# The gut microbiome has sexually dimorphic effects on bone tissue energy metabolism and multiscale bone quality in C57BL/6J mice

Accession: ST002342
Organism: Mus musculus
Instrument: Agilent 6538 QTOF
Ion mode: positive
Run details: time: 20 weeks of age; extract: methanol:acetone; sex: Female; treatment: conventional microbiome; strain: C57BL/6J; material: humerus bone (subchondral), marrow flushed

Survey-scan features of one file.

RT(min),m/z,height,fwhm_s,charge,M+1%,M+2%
6.54,124.509,1.3e3,10,-,-,-
6.56,217.103,5.0e3,121,-,-,-
6.56,146.014,2.0e3,15,-,-,-
6.58,124.183,3.1e3,18,-,-,-
6.58,813.673,2.6e3,7,-,-,-
6.58,815.688,2.1e3,11,-,-,-
6.58,437.190,1.9e3,29,-,-,-
6.61,124.241,2.6e3,11,-,-,-
6.61,295.147,2.0e3,48,-,-,-
6.63,116.106,2.2e3,12,-,-,-
6.65,195.924,2.1e3,23,-,-,-
6.68,210.013,5.3e3,22,-,-,-
6.68,102.053,2.5e3,33,-,-,-
6.68,125.010,1.4e3,19,-,-,-
6.68,279.927,1.2e3,14,-,-,-
6.70,214.136,3.6e3,170,-,-,-
6.70,137.917,2.4e3,18,-,-,-
6.70,366.137,2.2e3,5,-,-,-
6.70,387.277,1.3e3,11,-,-,-
6.72,579.838,5.5e3,7,-,-,-
6.72,725.546,4.3e3,7,-,-,-
6.72,124.198,2.7e3,12,-,-,-
6.72,149.021,2.6e3,16,-,-,-
6.72,198.121,2.3e3,40,-,-,-
6.72,413.261,1.7e3,16,-,-,-
6.72,124.346,1.7e3,11,-,-,-
6.72,127.959,1.6e3,20,-,-,-
6.72,124.512,1.0e3,12,-,-,-
6.74,158.959,2.2e3,33,-,-,-
6.74,107.070,2.0e3,15,-,-,-
6.77,161.101,1.6e3,22,-,-,-
6.79,276.094,5.0e3,10,-,-,-
6.79,124.404,1.4e3,15,-,-,-
6.81,116.970,2.3e3,42,-,-,-
6.83,128.018,2.1e3,11,-,-,-
6.86,226.152,2.8e3,60,-,-,-
6.86,226.948,2.2e3,53,-,-,-
6.88,217.097,4.9e3,14,-,-,-
6.88,480.338,4.4e3,7,-,-,-
6.88,104.954,3.2e3,22,-,-,-
6.88,117.957,3.2e3,101,-,-,-
6.88,570.346,2.7e3,10,-,-,-
6.88,124.202,2.2e3,22,-,-,-
6.90,139.117,3.0e3,106,-,-,-
6.90,545.336,2.9e3,12,-,-,-
6.90,257.242,1.6e3,18,-,-,-
6.90,154.903,1.5e3,7,-,-,-
6.92,131.959,2.3e3,44,-,-,-
6.95,601.850,5.1e3,5,-,-,-
6.95,126.997,4.3e3,49,-,-,-
6.95,240.095,3.5e3,14,-,-,-
6.95,614.336,3.1e3,5,-,-,-
6.95,548.362,3.1e3,7,-,-,-
6.97,124.268,2.2e3,16,-,-,-
6.97,124.322,1.6e3,11,-,-,-
6.99,128.960,4.9e3,102,-,-,-
6.99,510.352,3.1e3,5,-,-,-
6.99,116.970,2.7e3,97,-,-,-
6.99,124.303,1.7e3,11,-,-,-
7.02,141.953,4.8e3,33,-,-,-
7.02,459.241,3.8e3,5,-,-,-
7.02,542.311,3.6e3,10,-,-,-
7.02,184.070,3.4e3,22,-,-,-
7.02,158.959,2.0e3,15,-,-,-
7.04,314.027,5.0e3,10,-,-,-
7.04,534.291,4.2e3,7,-,-,-
7.04,239.234,4.0e3,5,-,-,-
7.04,603.292,3.2e3,5,-,-,-
7.06,494.319,3.3e3,8,-,-,-
7.06,193.923,3.0e3,27,-,-,-
7.06,305.154,2.4e3,18,-,-,-
7.11,425.224,2.9e3,8,-,-,-
7.13,623.864,4.4e3,7,-,-,-
7.13,102.940,2.4e3,31,-,-,-
7.15,506.353,4.9e3,5,-,-,-
7.15,124.222,1.9e3,15,-,-,-
7.17,125.964,2.3e3,54,-,-,-
7.17,182.958,2.1e3,59,-,-,-
7.17,124.218,2.0e3,16,-,-,-
7.20,220.100,3.1e3,22,-,-,-
7.20,162.939,2.4e3,22,-,-,-
7.22,437.190,1.8e3,15,-,-,-
7.24,116.947,3.1e3,53,-,-,-
7.24,104.951,2.7e3,15,-,-,-
7.24,124.241,1.8e3,14,-,-,-
7.27,124.160,3.0e3,5,-,-,-
7.27,197.891,2.6e3,26,-,-,-
7.27,101.114,2.0e3,10,-,-,-
7.29,100.928,3.3e3,97,-,-,-
7.29,160.947,3.1e3,124,-,-,-
7.29,124.229,1.7e3,11,-,-,-
7.29,158.946,1.6e3,14,-,-,-
7.31,175.118,3.8e3,52,-,-,-
7.31,134.891,3.3e3,48,-,-,-
7.31,133.964,2.5e3,63,-,-,-
7.31,149.935,2.0e3,29,-,-,-
7.31,130.998,2.0e3,14,-,-,-
7.31,220.875,2.0e3,14,-,-,-
7.31,124.249,1.9e3,10,-,-,-
7.31,124.260,1.7e3,14,-,-,-
